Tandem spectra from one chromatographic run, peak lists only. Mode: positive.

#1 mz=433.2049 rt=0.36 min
104.9931 ... 22 / 155.0700 ... 4 / 186.9950 ... 63 / 268.9084 ... 2 /
268.9987 ... 100 / 315.0939 ... 2 / 350.9983 ... 3 / 351.1764 ... 2 /
416.2637 ... 3 / 433.2047 ... 55

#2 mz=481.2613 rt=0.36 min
136.9398 ... 100 / 202.9719 ... 7 / 218.9424 ... 78 / 219.0386 ... 4 /
234.9164 ... 23 / 235.0091 ... 7 / 284.9674 ... 5 / 300.9458 ... 76 /
301.1256 ... 5 / 316.9203 ... 83 / 316.9682 ... 5 / 317.0967 ... 21 /
382.9501 ... 16 / 382.9681 ... 6 / 383.0912 ... 5 / 383.1543 ... 9 /
398.9258 ... 11 / 399.0813 ... 12 / 399.1108 ... 4 / 399.1654 ... 4 /
399.1846 ... 4 / 421.0401 ... 4

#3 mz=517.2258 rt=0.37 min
136.9428 ... 5 / 138.9377 ... 2 / 218.9439 ... 4 / 232.9637 ... 2 /
236.9177 ... 2 / 284.9697 ... 4 / 315.0971 ... 3 / 331.0833 ... 2 /
337.1160 ... 3 / 352.8865 ... 3 / 352.9592 ... 3 / 352.9980 ... 3 /
376.9332 ... 3 / 396.9395 ... 2 / 419.0361 ... 3 / 419.1382 ... 2 /
435.0058 ... 3 / 435.0466 ... 2 / 435.1291 ... 4 / 456.8840 ... 2 /
456.9262 ... 2 / 517.2198 ... 100

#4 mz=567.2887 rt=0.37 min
136.9430 ... 37 / 155.0692 ... 27 / 173.0808 ... 27 / 217.1032 ... 46 /
294.8730 ... 34 / 305.0491 ... 50 / 305.0645 ... 44 / 371.0892 ... 40 /
387.0945 ... 51 / 387.1353 ... 34 / 389.1726 ... 55 / 403.0542 ... 42 /
452.1559 ... 46 / 469.0701 ... 75 / 469.1153 ... 43 / 469.1868 ... 47 /
469.2250 ... 35 / 485.0587 ... 39 / 507.0132 ... 53 / 507.0650 ... 48 /
550.1157 ... 100 / 567.2950 ... 63

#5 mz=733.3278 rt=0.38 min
136.9399 ... 8 / 234.9236 ... 8 / 248.9419 ... 7 / 331.0721 ... 7 /
331.0935 ... 4 / 372.1151 ... 3 / 373.1000 ... 5 / 398.9146 ... 3 /
433.2013 ... 4 / 439.1453 ... 5 / 455.1031 ... 13 / 455.1724 ... 4 /
455.1897 ... 18 / 471.1597 ... 83 / 493.1281 ... 4 / 553.1152 ... 4 /
635.3026 ... 5 / 635.8638 ... 4 / 651.3013 ... 6 / 673.0470 ... 4 /
673.1863 ... 4 / 733.3251 ... 100

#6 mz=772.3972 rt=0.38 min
136.9382 ... 22 / 248.9362 ... 27 / 261.1327 ... 26 / 294.8773 ... 19 /
310.8516 ... 26 / 316.9201 ... 26 / 332.8963 ... 18 / 414.8940 ... 21 /
428.9169 ... 20 / 433.2037 ... 100 / 510.9229 ... 33 / 608.8882 ... 20 /
649.3017 ... 68 / 649.3322 ... 42 / 671.3107 ... 17 / 673.3235 ... 17 /
674.3177 ... 19 / 688.2639 ... 17 / 690.2736 ... 36 / 712.7790 ... 39 /
755.3591 ... 29 / 755.3809 ... 51

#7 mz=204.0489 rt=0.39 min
77.0370 ... 5 / 78.0438 ... 13 / 91.0496 ... 2 / 103.0501 ... 17 /
104.0580 ... 55 / 167.0071 ... 4 / 187.0138 ... 100

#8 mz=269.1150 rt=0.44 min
95.0873 ... 2 / 121.1054 ... 2 / 123.0842 ... 5 / 137.0457 ... 3 /
139.0194 ... 3 / 139.0734 ... 4 / 169.1305 ... 4 / 181.0873 ... 2 /
187.1510 ... 2 / 211.0990 ... 3 / 213.0914 ... 3 / 224.1019 ... 3 /
225.0590 ... 3 / 225.1063 ... 4 / 226.1113 ... 2 / 237.0553 ... 4 /
241.1306 ... 5 / 251.1616 ... 3 / 253.0401 ... 3 / 253.0930 ... 2 /
254.1045 ... 3 / 269.1184 ... 100

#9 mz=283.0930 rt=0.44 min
102.9716 ... 4 / 109.1007 ... 4 / 114.9647 ... 4 / 137.0895 ... 2 /
153.0308 ... 6 / 159.1272 ... 2 / 162.9895 ... 2 / 163.0292 ... 3 /
167.1047 ... 4 / 177.0907 ... 2 / 181.0805 ... 2 / 196.0296 ... 2 /
209.0627 ... 4 / 219.1695 ... 2 / 223.0857 ... 2 / 223.1281 ... 9 /
247.1625 ... 3 / 253.0912 ... 3 / 265.1412 ... 3 / 265.1689 ... 3 /
265.1888 ... 5 / 283.0950 ... 100

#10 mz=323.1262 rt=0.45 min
94.9270 ... 1 / 96.9224 ... 1 / 98.9765 ... 1 / 136.9389 ... 2 /
137.0548 ... 3 / 137.0953 ... 1 / 160.9024 ... 15 / 176.8704 ... 2 /
176.8867 ... 2 / 193.0864 ... 2 / 216.8644 ... 4 / 217.1004 ... 1 /
225.0633 ... 1 / 241.1200 ... 2 / 260.8538 ... 1 / 262.9789 ... 5 /
263.1796 ... 1 / 265.1088 ... 1 / 278.9894 ... 1 / 305.1775 ... 6 /
306.1637 ... 1 / 323.1265 ... 100

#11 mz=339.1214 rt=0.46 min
98.9765 ... 2 / 101.1032 ... 3 / 112.8961 ... 2 / 119.0438 ... 2 /
153.0273 ... 5 / 158.9951 ... 4 / 176.8676 ... 2 / 181.0792 ... 2 /
193.0511 ... 2 / 209.0538 ... 12 / 209.0688 ... 3 / 257.1174 ... 5 /
278.9493 ... 3 / 279.1109 ... 2 / 279.1467 ... 5 / 279.1828 ... 5 /
303.2368 ... 3 / 311.0844 ... 2 / 321.1988 ... 3 / 322.0847 ... 3 /
322.1650 ... 4 / 339.1215 ... 100

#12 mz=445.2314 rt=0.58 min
59.0636 ... 17 / 88.1102 ... 1 / 316.1781 ... 2 / 325.1007 ... 1 /
401.2018 ... 2 / 428.2141 ... 3 / 428.2360 ... 5 / 445.2329 ... 100

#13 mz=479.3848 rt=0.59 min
60.0857 ... 1 / 88.1111 ... 1 / 89.1153 ... 1 / 102.1280 ... 10 /
103.1318 ... 8 / 139.0555 ... 1 / 219.1693 ... 2 / 376.2547 ... 5 /
378.2701 ... 1 / 462.2726 ... 2 / 462.3151 ... 1 / 479.3853 ... 100

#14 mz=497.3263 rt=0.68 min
88.1119 ... 12 / 143.1524 ... 2 / 244.2313 ... 1 / 377.1638 ... 2 /
377.1926 ... 2 / 436.9016 ... 15 / 437.1971 ... 5 / 437.2222 ... 1 /
437.2547 ... 1 / 479.2765 ... 2 / 497.3250 ... 100

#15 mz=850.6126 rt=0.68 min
184.0720 ... 3 / 376.2568 ... 9 / 475.3649 ... 100

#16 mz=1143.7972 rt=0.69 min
376.2565 ... 48 / 393.2817 ... 76 / 751.5048 ... 23 / 751.5355 ... 10 /
768.5402 ... 100 / 830.6751 ... 4 / 1082.6387 ... 8 / 1096.3259 ... 4 /
1143.7959 ... 17

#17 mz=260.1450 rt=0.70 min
54.9880 ... 2 / 98.9756 ... 51 / 140.0020 ... 18 / 158.9955 ... 14 /
159.0331 ... 14 / 162.0381 ... 1 / 173.0327 ... 5 / 174.0375 ... 38 /
175.0456 ... 6 / 176.0533 ... 3 / 188.0550 ... 3 / 200.0212 ... 3 /
200.0568 ... 6 / 219.0479 ... 2 / 219.0881 ... 4 / 260.1475 ... 100

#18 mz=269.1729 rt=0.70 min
151.0772 ... 6 / 153.0918 ... 3 / 167.1068 ... 26 / 177.0925 ... 5 /
195.1016 ... 100 / 195.1348 ... 3 / 239.0820 ... 3 / 251.1992 ... 6 /
252.1623 ... 3 / 254.1114 ... 3 / 269.1757 ... 33

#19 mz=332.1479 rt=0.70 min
77.0367 ... 2 / 105.0350 ... 11 / 119.0860 ... 3 / 121.0989 ... 3 /
135.1174 ... 10 / 149.0600 ... 100 / 153.1283 ... 4 / 191.1794 ... 24 /
291.1596 ... 2 / 297.2391 ... 2 / 315.1255 ... 17 / 332.1504 ... 6

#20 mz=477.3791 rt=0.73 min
59.0633 ... 1 / 60.0820 ... 1 / 88.1118 ... 3 / 101.1107 ... 1 /
102.1291 ... 19 / 319.2238 ... 1 / 333.1913 ... 1 / 334.1975 ... 1 /
363.3187 ... 1 / 376.2640 ... 2 / 378.2605 ... 1 / 389.2396 ... 1 /
390.2257 ... 1 / 390.2926 ... 1 / 391.1826 ... 1 / 415.2333 ... 1 /
435.9075 ... 1 / 460.2776 ... 2 / 477.3788 ... 100

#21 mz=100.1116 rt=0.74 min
53.0420 ... 4 / 55.0570 ... 100 / 83.0871 ... 85 / 100.1137 ... 96

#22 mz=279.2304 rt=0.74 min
54.9882 ... 4 / 81.0718 ... 2 / 88.1139 ... 3 / 95.0888 ... 3 /
98.9761 ... 100 / 149.0243 ... 36 / 158.9961 ... 46 / 159.0319 ... 56 /
171.0366 ... 3 / 173.0507 ... 5 / 195.1392 ... 2 / 196.1435 ... 2 /
201.0463 ... 32 / 205.0857 ... 5 / 219.0159 ... 5 / 219.0529 ... 19 /
219.0893 ... 11 / 279.2291 ... 22

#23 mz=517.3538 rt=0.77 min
57.0740 ... 2 / 87.0457 ... 2 / 88.1133 ... 5 / 89.0599 ... 6 /
121.0636 ... 2 / 133.0984 ... 4 / 147.0747 ... 2 / 165.0938 ... 7 /
177.1152 ... 3 / 233.1905 ... 10 / 277.2133 ... 3 / 338.1720 ... 8 /
353.0892 ... 8 / 398.2127 ... 4 / 413.1351 ... 3 / 452.7834 ... 10 /
456.8683 ... 19 / 457.1251 ... 10 / 473.2845 ... 3 / 499.2882 ... 6 /
508.8443 ... 29 / 517.3582 ... 100

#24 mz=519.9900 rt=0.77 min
88.0713 ... 2 / 88.0790 ... 5 / 88.1136 ... 100 / 100.1128 ... 6 /
133.0903 ... 2 / 337.1949 ... 3 / 421.2445 ... 7 / 479.3434 ... 4 /
511.2902 ... 3 / 519.9898 ... 58

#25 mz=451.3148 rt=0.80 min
57.0728 ... 3 / 59.0630 ... 3 / 98.9834 ... 15 / 121.0660 ... 4 /
133.0816 ... 5 / 155.0725 ... 4 / 177.1113 ... 4 / 210.9460 ... 4 /
224.1430 ... 3 / 320.9243 ... 4 / 321.9165 ... 10 / 321.9304 ... 3 /
323.9213 ... 3 / 374.2430 ... 7 / 386.7433 ... 6 / 392.2511 ... 15 /
433.8910 ... 66 / 434.1928 ... 6 / 434.2195 ... 10 / 434.3053 ... 4 /
442.7967 ... 21 / 451.3163 ... 100

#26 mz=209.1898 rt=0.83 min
77.0403 ... 4 / 107.0850 ... 5 / 109.1045 ... 3 / 125.0608 ... 3 /
125.0844 ... 7 / 149.0242 ... 7 / 153.1297 ... 15 / 167.1132 ... 18 /
167.1476 ... 14 / 179.1059 ... 12 / 193.1188 ... 11 / 194.1332 ... 6 /
194.1420 ... 4 / 209.1930 ... 100

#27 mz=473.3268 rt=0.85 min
57.0723 ... 8 / 59.0647 ... 2 / 88.1159 ... 1 / 89.0618 ... 4 /
93.0710 ... 1 / 121.0667 ... 1 / 133.0877 ... 10 / 173.0991 ... 2 /
175.0927 ... 3 / 233.2007 ... 1 / 277.2249 ... 3 / 408.7506 ... 8 /
413.2542 ... 4 / 464.8151 ... 19 / 473.3287 ... 100

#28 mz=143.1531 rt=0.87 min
59.0623 ... 11 / 60.0451 ... 1 / 83.0008 ... 1 / 84.0827 ... 6 /
101.1090 ... 10 / 102.0918 ... 1 / 143.1546 ... 100

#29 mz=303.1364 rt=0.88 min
67.0577 ... 3 / 164.0826 ... 2 / 183.1402 ... 5 / 184.1386 ... 18 /
189.1665 ... 7 / 198.9574 ... 7 / 201.1203 ... 10 / 226.1159 ... 11 /
243.1263 ... 3 / 250.2264 ... 3 / 286.2523 ... 12 / 303.1349 ... 100

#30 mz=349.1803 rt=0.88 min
88.1144 ... 5 / 91.0579 ... 4 / 95.0868 ... 4 / 105.0338 ... 27 /
105.0735 ... 4 / 119.0891 ... 20 / 125.0577 ... 9 / 128.0642 ... 7 /
203.0776 ... 22 / 213.0909 ... 26 / 215.0848 ... 9 / 218.1113 ... 3 /
227.1205 ... 34 / 249.1250 ... 24 / 277.1246 ... 100 / 289.2199 ... 10 /
291.1446 ... 13 / 291.1626 ... 3 / 296.9077 ... 22 / 314.9160 ... 7 /
321.1760 ... 14 / 331.1744 ... 4

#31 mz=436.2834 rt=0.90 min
59.0658 ... 5 / 88.1134 ... 59 / 100.1154 ... 14 / 102.1300 ... 1 /
133.0993 ... 2 / 149.0182 ... 8 / 360.1594 ... 4 / 377.2512 ... 1 /
378.2566 ... 6 / 391.2913 ... 4 / 419.2614 ... 1 / 419.3149 ... 3 /
436.2848 ... 100

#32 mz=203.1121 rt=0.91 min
82.9991 ... 89 / 101.0071 ... 29 / 111.0480 ... 4 / 133.1048 ... 17 /
142.9741 ... 4 / 143.0180 ... 4 / 143.0434 ... 31 / 143.0589 ... 24 /
146.0681 ... 27 / 161.0910 ... 100 / 203.1154 ... 31

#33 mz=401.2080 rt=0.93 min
59.0639 ... 40 / 88.1142 ... 14 / 89.1207 ... 5 / 122.1101 ... 2 /
214.9516 ... 3 / 239.1294 ... 4 / 296.9551 ... 19 / 296.9697 ... 2 /
298.0677 ... 5 / 318.2065 ... 8 / 340.9892 ... 10 / 341.1013 ... 10 /
383.2754 ... 3 / 401.2108 ... 100

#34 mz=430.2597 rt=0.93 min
59.0687 ... 5 / 88.1141 ... 100 / 102.1273 ... 3 / 133.0911 ... 3 /
165.0892 ... 3 / 175.1430 ... 3 / 326.0300 ... 6 / 412.2431 ... 4 /
413.2280 ... 5 / 430.2558 ... 85

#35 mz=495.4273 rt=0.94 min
57.0718 ... 5 / 59.0628 ... 20 / 87.0413 ... 5 / 89.0586 ... 6 /
102.1304 ... 3 / 121.0685 ... 4 / 133.0861 ... 7 / 165.0839 ... 3 /
177.1090 ... 6 / 233.1879 ... 6 / 277.2182 ... 13 / 309.1836 ... 3 /
331.1612 ... 18 / 397.2285 ... 3 / 402.3469 ... 5 / 417.3339 ... 3 /
430.7664 ... 8 / 437.3752 ... 33 / 477.1656 ... 6 / 486.8280 ... 38 /
487.3692 ... 4 / 495.4238 ... 100

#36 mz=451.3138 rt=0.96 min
57.0721 ... 7 / 59.0619 ... 4 / 73.0722 ... 2 / 89.0613 ... 3 /
113.1327 ... 3 / 121.0648 ... 11 / 133.0812 ... 3 / 133.0901 ... 2 /
165.0870 ... 5 / 177.1109 ... 8 / 193.1238 ... 2 / 209.1279 ... 2 /
233.1861 ... 14 / 277.2135 ... 13 / 309.1979 ... 7 / 309.2324 ... 3 /
378.2167 ... 6 / 386.7357 ... 18 / 434.2244 ... 16 / 442.8042 ... 54 /
443.3054 ... 4 / 451.3171 ... 100

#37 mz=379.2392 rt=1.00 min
84.0907 ... 7 / 101.1169 ... 8 / 102.1278 ... 13 / 154.9301 ... 7 /
154.9397 ... 26 / 194.0881 ... 8 / 196.9398 ... 8 / 214.9562 ... 100 /
256.9986 ... 20 / 257.9590 ... 12 / 258.9583 ... 13 / 258.9755 ... 33 /
280.1020 ... 10 / 292.1737 ... 13 / 296.1541 ... 14 / 296.1947 ... 14 /
318.9878 ... 11 / 319.0098 ... 25 / 319.1513 ... 28 / 322.9159 ... 21 /
362.2663 ... 15 / 379.2402 ... 65

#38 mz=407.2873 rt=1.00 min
57.0740 ... 7 / 59.0652 ... 4 / 77.0422 ... 4 / 89.0622 ... 4 /
91.0566 ... 4 / 119.0868 ... 6 / 121.0682 ... 5 / 121.0978 ... 5 /
133.0838 ... 9 / 147.0748 ... 5 / 165.0910 ... 4 / 177.1130 ... 6 /
233.1943 ... 6 / 278.1931 ... 4 / 286.9296 ... 3 / 321.2353 ... 3 /
334.1966 ... 3 / 342.7129 ... 13 / 347.1801 ... 3 / 347.2524 ... 4 /
398.7761 ... 22 / 407.2866 ... 100

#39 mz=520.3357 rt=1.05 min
83.0862 ... 1 / 88.1170 ... 5 / 100.1138 ... 3 / 125.0002 ... 6 /
184.0737 ... 55 / 186.0801 ... 1 / 460.2326 ... 2 / 479.3114 ... 5 /
502.3208 ... 8 / 520.3420 ... 100

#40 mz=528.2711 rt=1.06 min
89.0605 ... 2 / 103.0393 ... 3 / 119.0854 ... 8 / 159.1253 ... 3 /
272.2572 ... 4 / 385.2744 ... 4 / 387.2547 ... 32 / 387.2812 ... 14 /
393.1474 ... 22 / 433.1822 ... 7 / 511.2240 ... 100 / 528.2723 ... 63

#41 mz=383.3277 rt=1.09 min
55.0576 ... 1 / 59.0635 ... 4 / 81.0695 ... 2 / 88.1110 ... 7 /
89.0585 ... 2 / 95.0877 ... 2 / 100.1157 ... 5 / 131.0828 ... 3 /
172.9870 ... 3 / 201.1199 ... 1 / 209.1157 ... 3 / 256.9766 ... 5 /
270.1278 ... 2 / 271.1556 ... 9 / 301.1384 ... 8 / 322.9851 ... 7 /
323.1690 ... 2 / 324.1929 ... 3 / 348.2980 ... 3 / 365.3211 ... 4 /
366.2402 ... 1 / 383.3296 ... 100

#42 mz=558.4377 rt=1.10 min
88.1125 ... 21 / 132.1345 ... 1 / 272.2627 ... 1 / 485.2771 ... 6 /
499.2086 ... 1 / 499.2364 ... 4 / 499.3000 ... 3 / 558.4351 ... 100

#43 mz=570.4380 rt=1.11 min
86.0976 ... 3 / 100.1126 ... 9 / 124.9975 ... 4 / 184.0727 ... 100 /
185.0752 ... 36 / 186.0773 ... 20 / 268.0783 ... 37 / 429.3092 ... 2 /
509.1966 ... 4 / 511.2237 ... 4 / 552.3329 ... 12 / 553.1627 ... 77 /
553.2139 ... 6 / 570.4364 ... 96

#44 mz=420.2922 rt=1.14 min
88.1146 ... 58 / 100.1148 ... 13 / 147.0434 ... 9 / 149.0260 ... 6 /
165.0606 ... 10 / 182.0829 ... 21 / 195.1303 ... 16 / 252.9816 ... 20 /
268.9771 ... 32 / 297.0204 ... 13 / 313.0029 ... 36 / 325.0438 ... 51 /
347.1752 ... 14 / 360.0674 ... 10 / 385.2657 ... 5 / 403.0824 ... 21 /
403.2453 ... 15 / 420.2972 ... 100

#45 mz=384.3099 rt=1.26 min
88.1128 ... 9 / 100.1105 ... 7 / 123.0736 ... 4 / 163.1114 ... 12 /
165.0896 ... 7 / 166.0945 ... 3 / 177.1140 ... 4 / 219.1720 ... 16 /
227.1278 ... 5 / 255.1307 ... 3 / 271.1542 ... 11 / 272.1617 ... 22 /
288.9217 ... 9 / 321.2806 ... 7 / 326.2279 ... 4 / 348.2947 ... 2 /
349.2305 ... 2 / 349.2621 ... 12 / 349.2924 ... 4 / 349.3149 ... 2 /
367.3208 ... 6 / 384.3087 ... 100

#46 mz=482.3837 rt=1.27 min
55.0600 ... 1 / 86.1007 ... 3 / 100.1127 ... 16 / 104.1056 ... 8 /
124.9986 ... 2 / 133.0837 ... 3 / 166.0616 ... 2 / 184.0720 ... 28 /
184.0977 ... 1 / 227.1998 ... 11 / 258.1032 ... 1 / 299.2665 ... 3 /
464.3099 ... 16 / 465.3448 ... 1 / 482.3844 ... 100

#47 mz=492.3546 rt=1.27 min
88.1140 ... 15 / 102.1256 ... 2 / 184.0753 ... 1 / 251.0480 ... 11 /
307.0978 ... 1 / 307.1119 ... 5 / 363.1740 ... 18 / 393.2221 ... 2 /
405.2501 ... 4 / 411.2784 ... 3 / 419.2376 ... 10 / 419.2554 ... 5 /
457.2885 ... 7 / 475.2987 ... 33 / 492.3523 ... 100

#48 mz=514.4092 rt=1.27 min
88.1127 ... 19 / 89.0640 ... 3 / 177.1108 ... 2 / 184.0791 ... 7 /
410.1186 ... 4 / 452.7855 ... 1 / 461.3217 ... 4 / 470.2881 ... 5 /
514.4117 ... 100

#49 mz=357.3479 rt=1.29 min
57.0721 ... 7 / 59.0626 ... 8 / 83.0883 ... 9 / 88.1133 ... 13 /
100.1138 ... 72 / 119.0887 ... 6 / 121.0645 ... 27 / 122.0685 ... 16 /
133.0820 ... 7 / 165.0902 ... 17 / 166.0957 ... 30 / 227.1287 ... 67 /
228.0873 ... 10 / 228.1320 ... 100 / 258.2444 ... 7 / 297.1529 ... 7 /
322.2760 ... 38 / 325.1627 ... 16 / 339.2848 ... 13 / 340.2581 ... 23 /
340.2945 ... 69 / 357.3511 ... 41

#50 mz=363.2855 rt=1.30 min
88.1151 ... 2 / 138.9552 ... 1 / 149.0253 ... 1 / 151.0804 ... 3 /
198.9734 ... 2 / 242.9725 ... 2 / 242.9947 ... 4 / 251.0411 ... 4 /
252.1582 ... 1 / 253.1633 ... 1 / 280.2015 ... 5 / 363.2898 ... 100

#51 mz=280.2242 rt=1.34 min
56.0554 ... 2 / 98.9775 ... 18 / 99.9790 ... 6 / 113.0582 ... 3 /
126.0906 ... 2 / 149.0271 ... 8 / 150.0254 ... 6 / 158.9956 ... 6 /
159.0263 ... 3 / 159.0350 ... 3 / 159.9997 ... 3 / 160.0360 ... 7 /
196.1066 ... 5 / 197.1694 ... 4 / 201.0432 ... 5 / 202.0483 ... 7 /
220.0302 ... 2 / 220.0577 ... 3 / 234.1384 ... 2 / 238.1535 ... 3 /
244.2181 ... 2 / 280.2269 ... 100

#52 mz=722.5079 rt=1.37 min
89.0616 ... 1 / 133.0840 ... 2 / 177.1099 ... 1 / 184.0739 ... 6 /
221.1335 ... 1 / 247.2100 ... 1 / 289.2549 ... 1 / 291.2305 ... 2 /
335.2572 ... 1 / 539.3367 ... 1 / 579.3414 ... 1 / 645.4069 ... 2 /
663.3350 ... 1 / 664.3919 ... 1 / 686.3591 ... 2 / 704.3741 ... 2 /
704.4274 ... 1 / 704.4579 ... 1 / 705.4232 ... 1 / 705.4922 ... 10 /
720.2323 ... 2 / 722.5045 ... 100

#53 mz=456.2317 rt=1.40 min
88.1121 ... 65 / 102.1287 ... 8 / 439.2269 ... 23 / 456.2338 ... 100

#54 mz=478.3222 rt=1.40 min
88.1143 ... 8 / 133.1048 ... 3 / 263.2410 ... 3 / 306.2795 ... 3 /
337.2747 ... 100 / 347.1655 ... 2 / 417.2564 ... 3 / 434.2547 ... 6 /
449.2767 ... 5 / 460.2807 ... 34 / 460.3145 ... 6

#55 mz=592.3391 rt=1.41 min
86.0987 ... 1 / 146.9846 ... 4 / 184.0775 ... 1 / 292.2327 ... 5 /
367.1962 ... 4 / 387.2939 ... 4 / 405.2325 ... 2 / 409.2720 ... 7 /
451.3070 ... 4 / 471.1591 ... 2 / 503.1719 ... 6 / 531.5552 ... 1 /
532.2290 ... 1 / 533.2646 ... 40 / 534.3602 ... 6 / 564.2455 ... 1 /
575.4092 ... 7 / 575.4380 ... 1 / 590.4197 ... 4 / 592.3333 ... 100

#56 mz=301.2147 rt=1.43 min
127.0829 ... 6 / 173.1418 ... 3 / 180.9809 ... 100 / 188.9974 ... 15 /
240.9923 ... 6 / 241.0279 ... 10 / 241.0454 ... 4 / 265.2408 ... 6 /
283.2025 ... 2 / 284.1605 ... 2 / 284.1772 ... 7 / 284.3021 ... 15 /
299.1838 ... 2

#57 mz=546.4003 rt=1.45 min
89.0617 ... 2 / 125.0005 ... 3 / 133.0860 ... 6 / 177.1134 ... 4 /
184.0732 ... 100 / 247.2064 ... 5 / 291.2324 ... 8 / 403.2334 ... 9 /
487.2761 ... 2 / 528.3428 ... 9 / 529.3721 ... 42

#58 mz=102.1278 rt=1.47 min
57.0747 ... 1 / 58.0663 ... 1 / 60.0477 ... 40 / 60.0844 ... 27 /
74.1014 ... 1 / 102.1297 ... 100

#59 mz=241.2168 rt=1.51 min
54.9914 ... 7 / 55.0566 ... 5 / 57.0745 ... 11 / 71.0902 ... 3 /
97.1082 ... 7 / 98.9764 ... 100 / 111.1165 ... 3 / 123.0839 ... 7 /
127.0841 ... 5 / 135.1228 ... 4 / 140.0029 ... 27 / 149.0240 ... 5 /
153.1284 ... 5 / 159.0366 ... 16 / 177.0057 ... 6 / 180.9773 ... 54 /
181.0291 ... 17 / 196.1207 ... 4 / 199.1156 ... 6 / 205.1869 ... 4 /
223.2048 ... 20 / 224.1167 ... 8

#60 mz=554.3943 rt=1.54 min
104.1076 ... 3 / 184.0733 ... 17 / 478.3304 ... 8 / 496.3401 ... 100 /
554.3901 ... 13

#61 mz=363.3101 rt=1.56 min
59.0630 ... 17 / 198.9810 ... 23 / 242.9875 ... 73 / 251.0439 ... 9 /
322.2630 ... 69 / 322.2812 ... 20 / 346.2520 ... 62 / 363.3142 ... 100

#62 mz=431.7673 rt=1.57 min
112.9919 ... 13 / 132.1448 ... 10 / 162.9497 ... 12 / 184.0744 ... 21 /
192.9499 ... 4 / 295.1808 ... 25 / 295.2042 ... 10 / 367.1909 ... 71 /
367.2125 ... 15 / 431.7701 ... 100

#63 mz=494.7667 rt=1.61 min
104.1091 ... 14 / 184.0767 ... 37 / 300.2879 ... 32 / 375.1605 ... 9 /
431.1892 ... 29 / 432.1806 ... 100 / 472.7825 ... 10

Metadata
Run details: run type: pooled QC
Data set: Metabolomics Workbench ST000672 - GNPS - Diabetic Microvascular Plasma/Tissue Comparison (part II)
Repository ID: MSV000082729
